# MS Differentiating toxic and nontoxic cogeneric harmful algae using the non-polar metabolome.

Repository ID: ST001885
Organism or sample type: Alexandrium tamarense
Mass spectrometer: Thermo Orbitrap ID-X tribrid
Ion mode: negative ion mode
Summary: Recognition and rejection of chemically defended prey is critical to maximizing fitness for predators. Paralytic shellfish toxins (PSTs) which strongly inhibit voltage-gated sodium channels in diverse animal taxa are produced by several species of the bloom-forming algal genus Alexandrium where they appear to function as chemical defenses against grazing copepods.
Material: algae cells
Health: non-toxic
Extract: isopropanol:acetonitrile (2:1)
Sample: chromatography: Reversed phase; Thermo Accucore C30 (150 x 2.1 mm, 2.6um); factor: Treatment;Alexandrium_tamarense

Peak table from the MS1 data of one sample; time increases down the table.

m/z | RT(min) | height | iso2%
801.501 | 2.55 | 2.3e5 | -
655.396 | 2.55 | 2.3e5 | -
843.490 | 2.55 | 2.0e5 | 25
1033.574 | 2.55 | 1.8e5 | -
671.391 | 2.55 | 1.6e5 | -
841.475 | 2.55 | 1.5e5 | -
881.575 | 2.55 | 1.4e5 | -
679.442 | 2.55 | 1.4e5 | -
650.464 | 2.55 | 1.2e5 | -
721.453 | 2.55 | 9.2e4 | -
681.458 | 2.56 | 5.2e5 | -
961.517 | 2.56 | 3.8e5 | -
683.474 | 2.56 | 2.9e5 | -
727.418 | 2.56 | 2.3e5 | -
685.432 | 2.56 | 2.2e5 | -
699.386 | 2.56 | 9.9e4 | -
949.517 | 2.57 | 5.5e5 | -
613.385 | 2.57 | 2.4e5 | -
1623.924 | 2.57 | 2.0e5 | -
927.495 | 2.57 | 1.6e5 | -
629.380 | 2.57 | 1.1e5 | -
485.433 | 2.57 | 1.1e5 | -
796.439 | 2.57 | 1.0e5 | -
1087.495 | 2.58 | 4.8e5 | -
927.512 | 2.58 | 3.1e5 | -
1856.028 | 2.58 | 3.0e5 | 59
912.589 | 2.58 | 2.1e5 | -
299.259 | 2.58 | 2.0e5 | -
705.458 | 2.58 | 1.8e5 | -
928.506 | 2.58 | 1.6e5 | -
653.381 | 2.58 | 1.5e5 | -
675.424 | 2.58 | 1.4e5 | -
990.507 | 2.58 | 1.4e5 | -
737.464 | 2.58 | 1.2e5 | -
669.437 | 2.58 | 1.2e5 | -
866.520 | 2.58 | 1.1e5 | -
775.459 | 2.58 | 1.0e5 | -
838.552 | 2.58 | 9.0e4 | -
977.600 | 2.59 | 4.9e5 | 21
785.506 | 2.59 | 2.9e5 | -
641.381 | 2.59 | 2.1e5 | -
882.559 | 2.59 | 2.0e5 | -
999.513 | 2.59 | 1.2e5 | -
484.365 | 2.59 | 1.2e5 | -
1091.577 | 2.59 | 1.1e5 | -
831.490 | 2.60 | 2.5e5 | -
1685.941 | 2.60 | 2.4e5 | 61
655.421 | 2.60 | 2.4e5 | -
810.516 | 2.60 | 2.0e5 | -
919.546 | 2.60 | 1.9e5 | -
739.418 | 2.60 | 1.1e5 | -
896.591 | 2.60 | 1.1e5 | -
1765.953 | 2.60 | 1.0e5 | -
590.427 | 2.60 | 1.0e5 | -
940.525 | 2.60 | 9.7e4 | -
881.509 | 2.60 | 9.4e4 | -
783.490 | 2.60 | 9.2e4 | -
767.451 | 2.61 | 4.7e5 | -
475.328 | 2.61 | 3.9e5 | -
894.541 | 2.61 | 3.0e5 | -
683.428 | 2.61 | 1.8e5 | -
878.591 | 2.61 | 1.4e5 | -
820.558 | 2.61 | 1.4e5 | -
573.355 | 2.61 | 1.3e5 | -
890.600 | 2.61 | 1.2e5 | -
273.017 | 2.61 | 9.6e4 | -
623.370 | 2.61 | 8.9e4 | -
853.580 | 2.62 | 4.4e5 | -
1162.920 | 2.62 | 2.8e5 | -
619.345 | 2.62 | 2.7e5 | -
159.975 | 2.62 | 2.6e5 | -
477.344 | 2.62 | 2.0e5 | -
886.554 | 2.62 | 1.8e5 | -
855.559 | 2.62 | 1.6e5 | -
156.981 | 2.62 | 1.4e5 | -
767.510 | 2.62 | 1.3e5 | -
1859.043 | 2.62 | 1.1e5 | -
656.399 | 2.62 | 1.1e5 | -
639.447 | 2.62 | 1.0e5 | -
1212.917 | 2.62 | 9.7e4 | -
786.449 | 2.62 | 9.4e4 | -
375.315 | 2.63 | 5.6e5 | -
729.178 | 2.63 | 3.7e5 | -
1905.052 | 2.63 | 3.7e5 | -
911.585 | 2.63 | 3.2e5 | -
377.312 | 2.63 | 2.0e5 | -
773.448 | 2.63 | 1.9e5 | -
499.322 | 2.63 | 1.8e5 | -
439.391 | 2.63 | 1.4e5 | -
715.660 | 2.63 | 1.2e5 | -
1009.208 | 2.63 | 1.1e5 | -
698.467 | 2.64 | 4.7e5 | -
879.560 | 2.64 | 1.3e5 | -
1014.535 | 2.65 | 5.1e5 | -
664.479 | 2.65 | 4.7e5 | -
667.479 | 2.65 | 3.3e5 | -
969.508 | 2.65 | 2.5e5 | -
719.452 | 2.65 | 2.3e5 | -
927.580 | 2.65 | 1.6e5 | -
687.448 | 2.65 | 1.6e5 | -
899.586 | 2.66 | 3.3e5 | -
1045.527 | 2.66 | 3.0e5 | -
1185.769 | 2.66 | 2.5e5 | -
255.233 | 2.66 | 1.3e5 | -
694.490 | 2.66 | 1.0e5 | -
902.549 | 2.67 | 3.7e5 | -
685.407 | 2.67 | 2.9e5 | -
788.486 | 2.67 | 2.3e5 | -
673.344 | 2.67 | 2.2e5 | -
906.534 | 2.67 | 1.1e5 | -
985.278 | 2.67 | 1.1e5 | -
992.522 | 2.67 | 4.4e5 | -
173.436 | 2.67 | 3.8e5 | -
721.420 | 2.67 | 2.9e5 | -
1003.527 | 2.67 | 2.6e5 | -
854.583 | 2.67 | 2.2e5 | -
984.261 | 2.67 | 2.1e5 | -
966.917 | 2.67 | 1.9e5 | -
905.531 | 2.67 | 1.2e5 | -
837.548 | 2.68 | 3.7e5 | -
998.539 | 2.68 | 3.0e5 | -
597.390 | 2.68 | 2.6e5 | -
981.582 | 2.68 | 2.5e5 | -
930.515 | 2.68 | 2.3e5 | -
929.506 | 2.68 | 1.8e5 | -
883.591 | 2.68 | 1.7e5 | -
787.478 | 2.68 | 1.2e5 | -
968.506 | 2.69 | 5.0e5 | -
909.570 | 2.69 | 4.6e5 | -
717.435 | 2.69 | 2.6e5 | -
701.402 | 2.69 | 1.6e5 | -
672.488 | 2.69 | 1.5e5 | -
987.532 | 2.69 | 1.2e5 | -
1975.059 | 2.69 | 1.2e5 | -
653.427 | 2.69 | 1.0e5 | -
1017.544 | 2.69 | 1.0e5 | -
891.515 | 2.69 | 1.0e5 | -
720.456 | 2.69 | 1.0e5 | -
465.305 | 2.70 | 3.8e5 | -
748.429 | 2.70 | 2.2e5 | -
900.570 | 2.70 | 1.8e5 | -
479.338 | 2.70 | 1.5e5 | -
762.408 | 2.70 | 1.4e5 | -
897.606 | 2.70 | 1.2e5 | -
581.369 | 2.70 | 1.2e5 | -
931.568 | 2.70 | 9.2e4 | -
769.466 | 2.71 | 4.0e5 | -
869.575 | 2.71 | 3.0e5 | -
669.458 | 2.71 | 2.6e5 | -
735.448 | 2.71 | 2.0e5 | -
686.410 | 2.71 | 1.5e5 | -
1046.528 | 2.71 | 9.1e4 | -
522.381 | 2.72 | 5.6e5 | -
836.532 | 2.72 | 4.2e5 | -
1303.670 | 2.72 | 4.1e5 | 33
867.559 | 2.72 | 3.2e5 | -
853.478 | 2.72 | 2.5e5 | -
1296.825 | 2.72 | 1.9e5 | -
910.573 | 2.72 | 1.9e5 | -
922.569 | 2.72 | 1.7e5 | -
431.299 | 2.72 | 1.6e5 | -
1017.471 | 2.72 | 1.5e5 | -
734.413 | 2.72 | 1.5e5 | -
714.498 | 2.72 | 1.3e5 | -
686.503 | 2.72 | 1.2e5 | -
725.440 | 2.72 | 1.1e5 | -
670.472 | 2.73 | 5.4e5 | -
381.174 | 2.73 | 5.2e5 | -
341.269 | 2.73 | 5.2e5 | -
683.427 | 2.73 | 4.3e5 | 16
936.606 | 2.73 | 4.2e5 | -
508.365 | 2.73 | 4.1e5 | -
780.522 | 2.73 | 3.8e5 | -
774.516 | 2.73 | 3.7e5 | -
836.509 | 2.73 | 3.6e5 | -
870.454 | 2.73 | 3.4e5 | -
775.477 | 2.73 | 3.3e5 | -
732.434 | 2.73 | 3.0e5 | -
920.611 | 2.73 | 2.7e5 | -
839.520 | 2.73 | 2.3e5 | -
839.563 | 2.73 | 2.3e5 | -
684.488 | 2.73 | 2.2e5 | -
857.506 | 2.73 | 2.0e5 | -
649.409 | 2.73 | 1.9e5 | -
746.414 | 2.73 | 1.7e5 | -
669.412 | 2.73 | 1.6e5 | -
1212.916 | 2.73 | 1.6e5 | -
576.430 | 2.73 | 1.4e5 | -
933.593 | 2.73 | 1.4e5 | -
698.503 | 2.73 | 1.4e5 | -
725.402 | 2.73 | 9.6e4 | -
951.533 | 2.73 | 9.0e4 | -
668.511 | 2.74 | 4.7e5 | -
159.975 | 2.74 | 4.6e5 | -
623.453 | 2.74 | 4.3e5 | -
757.466 | 2.74 | 3.9e5 | -
855.595 | 2.74 | 3.2e5 | -
927.617 | 2.74 | 2.9e5 | -
809.449 | 2.74 | 2.6e5 | -
759.482 | 2.74 | 2.4e5 | -
443.368 | 2.74 | 2.4e5 | -
731.474 | 2.74 | 2.3e5 | -
156.981 | 2.74 | 1.9e5 | -
684.505 | 2.74 | 1.8e5 | -
713.402 | 2.74 | 1.8e5 | -
727.418 | 2.74 | 1.5e5 | -
696.395 | 2.74 | 1.1e5 | -
675.424 | 2.74 | 1.1e5 | -
731.413 | 2.74 | 1.1e5 | -
665.406 | 2.74 | 1.0e5 | -
682.415 | 2.74 | 9.7e4 | -
700.483 | 2.74 | 8.9e4 | -
1742.000 | 2.75 | 5.0e5 | 74
507.222 | 2.75 | 3.5e5 | -
1566.934 | 2.75 | 2.0e5 | -
738.457 | 2.75 | 1.5e5 | -
682.472 | 2.75 | 1.5e5 | -
741.434 | 2.75 | 1.1e5 | -
696.488 | 2.75 | 1.1e5 | -
192.989 | 2.75 | 9.9e4 | -
641.381 | 2.75 | 9.1e4 | -
1531.926 | 2.77 | 4.0e5 | 83
851.564 | 2.77 | 3.6e5 | -
804.925 | 2.77 | 3.3e5 | -
858.509 | 2.77 | 1.8e5 | -
805.916 | 2.77 | 1.7e5 | -
819.098 | 2.77 | 1.4e5 | -
1567.904 | 2.77 | 9.6e4 | -
897.570 | 2.78 | 3.9e5 | -
818.083 | 2.78 | 3.2e5 | -
1627.055 | 2.78 | 2.8e5 | 54
923.447 | 2.78 | 2.8e5 | -
1643.052 | 2.78 | 2.3e5 | 57
509.277 | 2.78 | 2.1e5 | -
202.993 | 2.78 | 1.7e5 | -
867.473 | 2.78 | 1.3e5 | -
798.915 | 2.78 | 1.0e5 | -
824.312 | 2.78 | 1.0e5 | -
883.394 | 2.78 | 9.9e4 | -
671.428 | 2.78 | 4.4e5 | -
837.460 | 2.78 | 1.8e5 | -
766.450 | 2.78 | 1.7e5 | -
836.470 | 2.78 | 1.6e5 | -
835.467 | 2.78 | 1.5e5 | -
1768.016 | 2.79 | 4.9e5 | -
173.436 | 2.79 | 3.9e5 | -
839.459 | 2.79 | 3.8e5 | -
737.463 | 2.79 | 2.9e5 | -
698.521 | 2.79 | 2.5e5 | -
273.187 | 2.79 | 2.1e5 | -
913.585 | 2.79 | 1.7e5 | -
1141.618 | 2.79 | 1.6e5 | -
1645.917 | 2.79 | 1.4e5 | -
743.449 | 2.79 | 1.2e5 | -
908.481 | 2.79 | 1.1e5 | -
373.010 | 2.79 | 9.3e4 | -
457.402 | 2.80 | 4.0e5 | -
924.585 | 2.80 | 3.3e5 | -
1013.548 | 2.80 | 2.4e5 | -
866.470 | 2.80 | 2.4e5 | -
838.547 | 2.80 | 1.4e5 | -
655.396 | 2.80 | 1.3e5 | -
351.008 | 2.80 | 1.3e5 | -
722.472 | 2.80 | 1.1e5 | -
783.506 | 2.80 | 1.1e5 | -
878.591 | 2.81 | 3.8e5 | -
683.474 | 2.81 | 2.7e5 | -
805.525 | 2.81 | 2.1e5 | -
689.463 | 2.81 | 1.9e5 | -
915.597 | 2.81 | 1.9e5 | -
637.432 | 2.81 | 1.5e5 | -
1665.959 | 2.81 | 1.3e5 | -
943.465 | 2.81 | 1.3e5 | -
694.490 | 2.81 | 1.0e5 | -
855.595 | 2.82 | 5.6e5 | -
881.575 | 2.82 | 3.7e5 | -
847.522 | 2.82 | 3.6e5 | -
831.526 | 2.82 | 3.2e5 | -
541.412 | 2.82 | 2.9e5 | -
850.548 | 2.82 | 2.4e5 | -
732.478 | 2.82 | 1.3e5 | -
683.391 | 2.82 | 1.1e5 | -
869.468 | 2.83 | 3.2e5 | -
1771.034 | 2.83 | 2.8e5 | -
869.611 | 2.83 | 2.7e5 | -
721.469 | 2.83 | 2.1e5 | -
733.490 | 2.83 | 1.9e5 | -
853.580 | 2.83 | 1.8e5 | -
383.353 | 2.83 | 1.5e5 | -
967.665 | 2.83 | 1.4e5 | -
829.511 | 2.83 | 1.2e5 | -
931.689 | 2.84 | 2.6e5 | -
695.391 | 2.84 | 2.4e5 | -
664.479 | 2.84 | 1.8e5 | -
763.480 | 2.84 | 1.6e5 | -
1269.769 | 2.84 | 1.3e5 | -
641.417 | 2.85 | 4.1e5 | -
1917.129 | 2.85 | 2.8e5 | -
1569.962 | 2.85 | 1.9e5 | -
993.536 | 2.86 | 4.1e5 | 47
1726.042 | 2.86 | 3.8e5 | -
820.475 | 2.86 | 3.1e5 | -
275.202 | 2.86 | 1.7e5 | -
203.497 | 2.86 | 1.4e5 | -
788.486 | 2.87 | 5.1e5 | -
727.454 | 2.87 | 4.3e5 | -
1072.556 | 2.87 | 3.9e5 | -
807.908 | 2.87 | 1.7e5 | -
762.517 | 2.87 | 1.7e5 | -
1850.277 | 2.87 | 1.5e5 | -
800.884 | 2.87 | 1.1e5 | -
767.463 | 2.88 | 3.9e5 | -
1535.954 | 2.88 | 3.4e5 | 95
806.917 | 2.88 | 3.3e5 | -
820.123 | 2.88 | 3.1e5 | -
505.333 | 2.88 | 3.1e5 | -
761.487 | 2.88 | 2.5e5 | -
821.138 | 2.88 | 1.8e5 | -
1571.936 | 2.88 | 1.7e5 | -
945.479 | 2.88 | 1.3e5 | -
913.406 | 2.88 | 1.2e5 | -
911.499 | 2.89 | 5.6e5 | -
1727.045 | 2.89 | 4.9e5 | 25
590.446 | 2.89 | 3.5e5 | -
868.486 | 2.89 | 3.0e5 | -
443.248 | 2.89 | 2.8e5 | -
724.501 | 2.89 | 2.4e5 | -
958.550 | 2.89 | 2.2e5 | -
703.456 | 2.89 | 2.1e5 | -
825.479 | 2.89 | 1.3e5 | -
732.527 | 2.89 | 1.0e5 | -
489.254 | 2.89 | 9.7e4 | -
673.407 | 2.90 | 4.4e5 | -
723.436 | 2.90 | 4.1e5 | 51
925.463 | 2.90 | 4.1e5 | -
841.474 | 2.90 | 3.6e5 | -
682.490 | 2.90 | 3.1e5 | -
794.489 | 2.90 | 2.5e5 | -
459.327 | 2.90 | 2.4e5 | -
1117.542 | 2.90 | 2.3e5 | -
1008.579 | 2.90 | 2.2e5 | -
910.496 | 2.90 | 1.9e5 | -
626.388 | 2.90 | 1.5e5 | -
741.433 | 2.90 | 1.2e5 | -
1630.073 | 2.90 | 1.1e5 | -
580.339 | 2.90 | 4.4e5 | -
711.459 | 2.90 | 2.3e5 | -
833.483 | 2.90 | 1.7e5 | -
723.423 | 2.90 | 1.1e5 | -
721.468 | 2.90 | 1.1e5 | -
683.391 | 2.90 | 1.0e5 | -
639.447 | 2.91 | 5.1e5 | -
950.600 | 2.91 | 4.5e5 | -
723.484 | 2.91 | 4.1e5 | -
1027.564 | 2.91 | 3.9e5 | -
795.406 | 2.91 | 1.6e5 | -
841.395 | 2.91 | 1.3e5 | -
839.476 | 2.91 | 9.5e4 | -
1032.546 | 2.91 | 9.4e4 | -
735.505 | 2.91 | 9.2e4 | -
679.396 | 2.92 | 4.3e5 | -
487.395 | 2.92 | 4.1e5 | -
748.498 | 2.92 | 2.0e5 | -
239.060 | 2.92 | 1.7e5 | -
695.428 | 2.92 | 1.5e5 | -
818.459 | 2.92 | 1.5e5 | -
1633.046 | 2.92 | 1.4e5 | -
787.513 | 2.92 | 1.2e5 | -
213.015 | 2.93 | 9.9e4 | -
678.495 | 2.94 | 2.6e5 | -
898.627 | 2.94 | 2.3e5 | -
159.975 | 2.94 | 1.9e5 | -
874.569 | 2.94 | 1.7e5 | 74
1002.689 | 2.94 | 1.6e5 | -
832.530 | 2.94 | 1.5e5 | -
709.407 | 2.94 | 1.4e5 | -
851.514 | 2.94 | 1.4e5 | -
825.415 | 2.94 | 1.2e5 | -
1162.919 | 2.94 | 1.1e5 | -
715.479 | 2.94 | 1.0e5 | -
701.439 | 2.94 | 9.4e4 | -
226.995 | 2.94 | 8.9e4 | -
895.590 | 2.95 | 4.6e5 | 26
403.346 | 2.95 | 4.6e5 | 31
527.353 | 2.95 | 3.5e5 | -
299.099 | 2.95 | 2.6e5 | -
772.491 | 2.95 | 2.0e5 | -
732.467 | 2.95 | 1.8e5 | -
670.482 | 2.95 | 1.4e5 | -
453.359 | 2.95 | 1.3e5 | -
204.989 | 2.95 | 1.3e5 | -
273.017 | 2.95 | 1.2e5 | -
423.007 | 2.95 | 1.2e5 | -
601.029 | 2.95 | 1.1e5 | -
1047.551 | 2.95 | 1.1e5 | -
355.285 | 2.95 | 1.1e5 | -
469.030 | 2.95 | 1.0e5 | -
795.491 | 2.95 | 1.0e5 | -
1016.551 | 2.95 | 9.6e4 | -
276.992 | 2.95 | 9.6e4 | -
